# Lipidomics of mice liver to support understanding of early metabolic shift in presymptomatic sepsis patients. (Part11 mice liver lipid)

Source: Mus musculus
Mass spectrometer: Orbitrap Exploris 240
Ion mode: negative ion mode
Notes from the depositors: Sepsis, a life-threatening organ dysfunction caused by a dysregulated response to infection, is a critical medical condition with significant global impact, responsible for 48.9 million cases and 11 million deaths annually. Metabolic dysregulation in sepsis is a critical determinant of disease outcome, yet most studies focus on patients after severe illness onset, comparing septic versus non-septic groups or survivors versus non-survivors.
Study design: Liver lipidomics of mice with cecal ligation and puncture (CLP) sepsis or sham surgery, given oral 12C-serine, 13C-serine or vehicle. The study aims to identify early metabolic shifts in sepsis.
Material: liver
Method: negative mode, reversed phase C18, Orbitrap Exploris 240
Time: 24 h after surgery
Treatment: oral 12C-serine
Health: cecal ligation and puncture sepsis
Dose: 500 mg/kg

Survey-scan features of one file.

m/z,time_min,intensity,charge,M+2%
883.539,6.69,1.4e5,1,-
208.977,6.69,1.4e5,-,-
737.536,6.69,1.4e5,-,-
799.527,6.69,1.1e5,-,-
805.525,6.69,7.1e4,-,-
877.524,6.70,2.7e5,1,19
945.512,6.70,1.5e5,1,-
211.949,6.70,1.3e5,-,-
543.225,6.70,9.8e4,-,-
885.549,6.70,9.1e4,-,-
1179.468,6.70,8.9e4,-,-
780.479,6.70,8.6e4,-,-
842.450,6.70,8.4e4,-,-
992.488,6.70,8.2e4,-,-
1184.481,6.70,7.4e4,-,-
863.537,6.71,1.0e5,-,-
859.533,6.71,6.5e4,-,-
377.273,6.72,1.7e5,-,-
1111.481,6.72,1.4e5,-,-
1064.479,6.72,1.4e5,-,-
997.504,6.72,9.7e4,-,-
1132.466,6.72,5.9e4,1,-
1109.474,6.73,1.7e5,-,-
1042.490,6.73,9.6e4,-,-
925.501,6.73,8.0e4,-,-
869.468,6.74,1.8e5,-,-
1050.511,6.74,1.8e5,-,-
201.071,6.74,1.3e5,-,-
565.281,6.74,1.1e5,-,-
900.484,6.74,1.1e5,-,-
1033.531,6.74,8.4e4,-,-
522.195,6.74,8.3e4,-,-
869.555,6.74,7.4e4,-,-
970.491,6.75,2.3e5,-,-
212.644,6.75,1.3e5,-,-
965.543,6.77,2.6e5,1,-
998.492,6.77,2.2e5,1,-
1002.507,6.77,2.2e5,-,-
203.074,6.77,1.9e5,-,-
492.361,6.77,1.7e5,-,-
1080.524,6.77,1.2e5,-,-
791.541,6.77,1.2e5,-,-
985.540,6.77,1.2e5,-,-
313.078,6.77,1.0e5,-,-
212.894,6.77,8.4e4,-,-
864.541,6.77,8.3e4,-,-
1001.489,6.77,5.9e4,-,-
1055.534,6.78,2.4e5,1,-
843.533,6.78,2.4e5,-,-
1041.486,6.78,2.2e5,-,-
936.453,6.78,1.4e5,-,-
227.494,6.78,1.0e5,-,-
868.551,6.79,2.5e5,-,-
449.312,6.79,9.8e4,-,-
808.501,6.79,8.4e4,-,-
1034.532,6.79,7.7e4,-,-
1094.500,6.79,6.6e4,-,-
790.544,6.80,1.8e5,-,-
996.492,6.80,1.4e5,-,-
855.578,6.80,1.1e5,-,-
984.539,6.81,2.2e5,-,-
1037.493,6.81,1.2e5,-,-
1004.489,6.81,1.1e5,-,-
872.485,6.81,9.0e4,-,-
227.492,6.81,7.1e4,-,-
1052.525,6.81,6.2e4,-,-
937.457,6.81,5.8e4,-,-
607.328,6.82,2.7e5,-,-
807.498,6.82,2.6e5,-,-
910.514,6.82,1.2e5,1,-
874.482,6.82,1.1e5,-,-
1178.463,6.83,1.6e5,1,-
992.487,6.83,1.1e5,1,-
1000.490,6.83,1.0e5,-,-
1003.516,6.83,1.0e5,-,-
1065.487,6.83,9.6e4,1,55
1133.472,6.83,9.6e4,-,-
1112.482,6.83,9.1e4,-,-
222.028,6.83,8.3e4,-,-
796.465,6.83,8.0e4,-,-
770.513,6.83,6.6e4,-,-
1100.515,6.83,5.1e4,-,-
1038.480,6.84,1.9e5,1,36
976.504,6.84,1.4e5,1,51
1032.528,6.84,1.3e5,-,-
1106.468,6.84,9.2e4,-,-
344.135,6.84,6.4e4,-,-
893.156,6.84,6.1e4,-,-
1116.493,6.85,2.5e5,1,-
750.529,6.85,1.8e5,1,-
971.497,6.85,1.4e5,1,-
1246.451,6.85,1.0e5,-,-
205.988,6.85,8.3e4,-,-
1070.496,6.85,7.9e4,-,-
318.023,6.85,7.7e4,-,-
1128.458,6.85,6.5e4,-,-
1044.495,6.85,6.4e4,-,-
882.547,6.85,5.7e4,-,-
1054.523,6.86,1.7e5,-,-
909.521,6.86,1.6e5,-,-
1122.444,6.86,7.3e4,-,-
318.937,6.86,5.7e4,-,-
626.253,6.86,5.5e4,-,-
514.163,6.86,5.3e4,-,-
1184.481,6.87,9.0e4,1,-
222.985,6.87,8.5e4,-,-
206.985,6.87,5.4e4,-,-
362.934,6.87,5.3e4,-,-
204.974,6.89,2.2e5,-,-
465.247,6.89,1.3e5,-,-
347.020,6.89,8.9e4,-,-
495.244,6.89,7.2e4,-,-
212.911,6.89,6.5e4,-,-
203.978,6.90,7.6e4,-,-
258.952,6.90,6.9e4,-,-
215.868,6.91,2.1e5,-,-
239.949,6.91,1.7e5,-,-
261.892,6.91,1.5e5,-,-
229.921,6.91,1.4e5,-,-
225.897,6.91,1.3e5,-,-
241.946,6.91,6.1e4,-,-
502.137,6.92,1.6e5,1,-
229.874,6.92,1.6e5,-,-
217.866,6.92,1.3e5,-,-
231.917,6.92,8.5e4,-,-
231.871,6.92,5.2e4,-,-
675.521,6.93,6.7e4,1,-
535.289,6.94,8.1e4,-,-
1137.494,6.94,5.9e4,-,-
204.957,6.94,5.3e4,-,-
300.013,6.95,8.0e4,-,-
709.482,6.95,7.0e4,-,-
1028.523,6.95,6.3e4,-,-
1081.544,6.95,6.3e4,-,-
1076.527,6.95,6.2e4,-,-
928.538,6.96,1.7e5,-,-
961.546,6.96,9.1e4,-,-
885.550,6.96,9.1e4,1,-
1012.489,6.96,5.1e4,-,-
271.007,6.98,1.9e5,-,-
1142.509,6.98,1.3e5,1,-
504.135,6.98,1.1e5,-,-
1136.491,6.98,9.1e4,-,-
979.449,6.98,7.3e4,-,-
212.947,6.98,6.9e4,-,-
348.984,6.98,6.8e4,-,-
1058.544,6.98,5.7e4,1,-
849.612,6.98,5.1e4,-,-
228.960,6.99,2.4e5,-,-
924.499,6.99,2.2e5,1,23
788.522,6.99,1.8e5,1,20
929.541,6.99,1.0e5,-,-
1204.478,6.99,1.0e5,1,-
960.536,6.99,9.8e4,-,-
892.487,6.99,9.6e4,1,54
211.949,6.99,9.5e4,-,-
872.484,6.99,9.3e4,1,-
990.556,6.99,9.3e4,1,34
954.476,6.99,8.5e4,1,-
1116.424,6.99,7.3e4,1,-
225.002,6.99,6.6e4,-,-
1184.412,6.99,5.2e4,1,-
1029.531,6.99,5.0e4,-,-
908.456,6.99,5.0e4,-,-
763.511,7.00,1.7e5,-,-
306.937,7.00,1.7e5,-,-
946.569,7.00,1.6e5,1,-
893.565,7.00,1.2e5,1,-
950.498,7.00,9.6e4,1,-
308.908,7.00,9.3e4,-,-
1048.438,7.00,9.2e4,1,-
1018.491,7.00,8.9e4,1,-
257.955,7.00,8.8e4,-,-
507.294,7.00,7.5e4,-,-
1055.462,7.00,6.6e4,1,-
295.043,7.00,5.5e4,-,-
1010.552,7.00,5.4e4,-,-
1272.465,7.00,5.4e4,1,-
1038.550,7.00,5.2e4,1,-
1210.494,7.00,5.0e4,1,-
986.469,7.02,2.3e5,1,29
254.957,7.02,1.8e5,-,-
543.224,7.02,8.1e4,1,-
467.190,7.02,7.3e4,-,-
253.960,7.02,6.5e4,-,-
260.932,7.02,6.4e4,-,-
366.911,7.02,5.8e4,-,-
976.450,7.02,5.8e4,1,-
460.104,7.02,5.6e4,-,-
932.496,7.03,9.2e4,1,-
1014.556,7.03,5.5e4,-,-
873.549,7.03,5.5e4,-,-
1054.459,7.04,1.1e5,-,-
313.054,7.04,1.0e5,-,-
492.109,7.04,9.9e4,-,-
313.968,7.04,5.7e4,-,-
750.506,7.05,1.8e5,1,-
773.580,7.05,8.7e4,1,-
297.003,7.05,5.2e4,-,-
288.936,7.06,2.0e5,-,-
494.106,7.06,1.0e5,-,-
274.960,7.06,8.3e4,-,-
321.904,7.06,6.8e4,-,-
259.816,7.06,5.3e4,-,-
300.003,7.06,5.0e4,-,-
257.819,7.07,1.3e5,-,-
248.960,7.07,8.8e4,-,-
226.966,7.07,7.3e4,-,-
310.870,7.07,5.6e4,-,-
255.822,7.08,1.3e5,-,-
378.918,7.08,1.2e5,-,-
700.492,7.08,1.2e5,1,-
502.859,7.08,1.0e5,-,-
294.885,7.09,8.8e4,-,-
576.863,7.09,6.7e4,-,-
246.965,7.09,6.1e4,-,-
205.840,7.10,2.2e5,-,-
207.837,7.10,2.1e5,-,-
263.889,7.10,1.0e5,-,-
209.834,7.10,7.3e4,-,-
303.939,7.10,6.5e4,-,-
218.817,7.10,6.0e4,-,-
220.814,7.10,5.8e4,-,-
223.840,7.10,5.7e4,-,-
440.889,7.12,2.4e5,-,-
310.931,7.12,1.6e5,-,-
508.876,7.12,1.1e5,-,-
446.906,7.12,6.2e4,-,-
372.901,7.13,1.8e5,-,-
248.900,7.13,1.1e5,-,-
913.523,7.13,7.1e4,-,-
964.464,7.13,6.6e4,1,-
638.833,7.13,6.2e4,-,-
232.915,7.13,6.1e4,-,-
391.031,7.13,5.2e4,-,-
906.501,7.14,2.7e5,1,-
701.297,7.14,2.1e5,1,24
720.222,7.14,9.7e4,1,44
768.515,7.14,7.9e4,-,-
767.519,7.14,7.7e4,-,-
456.862,7.14,5.0e4,-,-
790.539,7.15,2.1e5,1,17
974.488,7.15,1.8e5,1,-
434.872,7.15,1.1e5,-,-
570.846,7.15,1.0e5,-,-
887.193,7.15,7.1e4,1,-
912.519,7.16,1.5e5,-,-
1042.478,7.16,9.4e4,1,23
1104.449,7.16,6.1e4,-,-
1036.461,7.16,5.7e4,-,-
828.507,7.17,1.1e5,-,-
608.331,7.17,1.1e5,-,-
732.497,7.17,7.4e4,-,-
1151.480,7.18,1.4e5,1,-
1089.508,7.18,8.6e4,-,-
1167.443,7.18,7.8e4,1,-
945.508,7.18,6.4e4,-,-
943.507,7.19,2.0e5,-,-
970.521,7.19,1.8e5,-,-
999.528,7.19,1.1e5,-,-
973.521,7.19,1.0e5,-,-
985.472,7.19,9.4e4,-,-
299.919,7.19,6.3e4,-,-
983.517,7.20,2.3e5,1,-
544.450,7.20,1.9e5,1,-
1086.476,7.20,1.5e5,1,-
1005.493,7.20,1.4e5,1,-
946.495,7.20,1.3e5,-,-
882.452,7.20,1.2e5,-,-
1022.422,7.20,9.0e4,-,-
964.540,7.20,6.6e4,-,-
343.995,7.21,1.7e5,-,-
822.466,7.21,8.7e4,-,-
1014.484,7.21,7.7e4,-,-
231.932,7.22,2.6e5,-,-
969.510,7.22,1.7e5,-,-
291.200,7.22,9.0e4,-,-
1154.465,7.22,8.6e4,-,-
1037.496,7.22,8.4e4,-,-
1093.498,7.22,8.4e4,-,-
203.082,7.24,2.6e5,-,-
861.550,7.24,1.7e5,1,-
978.505,7.24,9.1e4,-,-
940.540,7.25,2.1e5,-,-
686.484,7.25,1.6e5,-,-
911.527,7.25,1.3e5,-,-
810.529,7.25,1.1e5,-,-
1013.490,7.25,7.7e4,-,-
826.477,7.26,2.1e5,-,-
277.184,7.26,1.4e5,-,-
221.391,7.26,8.6e4,-,-
876.490,7.27,2.3e5,1,-
227.496,7.27,1.2e5,-,-
421.226,7.28,2.3e5,-,-
227.493,7.28,1.1e5,-,-
344.135,7.28,8.2e4,-,-
201.071,7.29,2.6e5,-,-
203.074,7.29,2.3e5,-,-
879.526,7.29,1.6e5,-,-
902.591,7.29,1.6e5,1,-
305.216,7.29,6.5e4,-,-
206.643,7.30,1.1e5,-,-
907.432,7.31,1.2e5,-,-
846.469,7.32,2.5e5,1,-
910.523,7.32,2.4e5,-,-
960.539,7.32,1.2e5,-,-
910.439,7.32,1.0e5,-,-
908.439,7.33,1.4e5,-,-
862.431,7.33,7.9e4,-,-
843.550,7.34,2.5e5,-,-
896.487,7.34,2.5e5,1,-
963.538,7.34,2.0e5,-,-
1031.536,7.34,1.0e5,-,-
941.543,7.36,1.3e5,-,-
966.471,7.36,9.3e4,-,-
1008.529,7.36,8.1e4,-,-
897.555,7.36,5.6e4,-,-
978.509,7.37,1.0e5,-,-
950.436,7.37,1.0e5,-,-
914.458,7.37,9.3e4,1,-
726.507,7.38,2.7e5,1,-
820.466,7.38,2.1e5,1,40
1022.423,7.38,1.8e5,1,-
1092.493,7.38,1.4e5,-,-
882.452,7.38,1.3e5,-,-
1014.481,7.38,1.1e5,-,-
1028.439,7.38,1.1e5,1,-
944.476,7.38,9.2e4,-,-
522.195,7.38,8.1e4,-,-
1085.476,7.38,6.7e4,-,-
1031.460,7.38,5.2e4,-,-
884.518,7.39,2.2e5,-,-
257.955,7.39,1.1e5,-,-
1154.463,7.39,8.7e4,1,-
1040.485,7.39,7.8e4,-,-
911.519,7.39,6.9e4,-,-
543.224,7.39,6.7e4,-,-
964.476,7.39,6.3e4,-,-
300.013,7.39,6.3e4,-,-
844.550,7.40,1.6e5,1,-
900.493,7.40,9.5e4,-,-
720.497,7.40,6.4e4,-,-
434.871,7.40,6.1e4,-,-
495.243,7.40,6.0e4,-,-
711.498,7.40,5.5e4,-,-
252.997,7.41,2.2e5,-,-
254.957,7.41,1.1e5,-,-
211.949,7.41,6.7e4,-,-
372.901,7.41,6.7e4,-,-
467.189,7.41,6.2e4,-,-
308.908,7.41,6.2e4,-,-
979.518,7.41,5.5e4,-,-
535.289,7.41,5.4e4,-,-
239.949,7.42,1.9e5,-,-
215.868,7.42,1.7e5,-,-
229.874,7.42,1.6e5,-,-
512.166,7.42,1.6e5,-,-
225.897,7.42,1.3e5,-,-
502.137,7.42,1.3e5,1,87
205.840,7.42,1.1e5,-,-
207.837,7.42,9.3e4,-,-
239.903,7.42,8.8e4,-,-
229.920,7.42,8.4e4,-,-
281.950,7.42,6.9e4,-,-
492.109,7.42,6.4e4,-,-
1180.477,7.42,6.0e4,-,-
299.919,7.42,5.6e4,-,-
1108.473,7.42,5.6e4,-,-
263.890,7.42,5.1e4,-,-
219.845,7.43,2.5e5,-,-
1050.521,7.43,2.3e5,1,-
988.547,7.43,2.0e5,1,-
242.943,7.43,1.9e5,-,-
221.843,7.43,1.6e5,-,-
271.007,7.43,1.6e5,-,-
204.974,7.43,1.4e5,-,-
869.566,7.43,1.2e5,-,-
222.028,7.43,9.5e4,-,-
1118.507,7.43,8.9e4,1,-
248.960,7.43,8.8e4,-,-
217.866,7.43,8.2e4,-,-
271.921,7.43,7.1e4,-,-
261.892,7.43,7.0e4,-,-
565.281,7.43,6.6e4,-,-
228.960,7.44,1.8e5,-,-
904.541,7.44,1.4e5,1,-
306.937,7.44,1.3e5,-,-
962.469,7.44,1.3e5,-,-
1048.439,7.44,1.2e5,-,-
288.936,7.44,1.2e5,-,-
972.500,7.44,8.6e4,-,-
912.526,7.44,8.5e4,-,-
911.535,7.44,7.8e4,-,-
494.105,7.44,7.0e4,-,-
440.889,7.44,6.2e4,-,-
258.952,7.44,5.7e4,-,-
231.871,7.44,5.0e4,-,-
848.481,7.45,8.5e4,-,-
1116.425,7.45,7.7e4,-,-
313.054,7.45,7.6e4,-,-
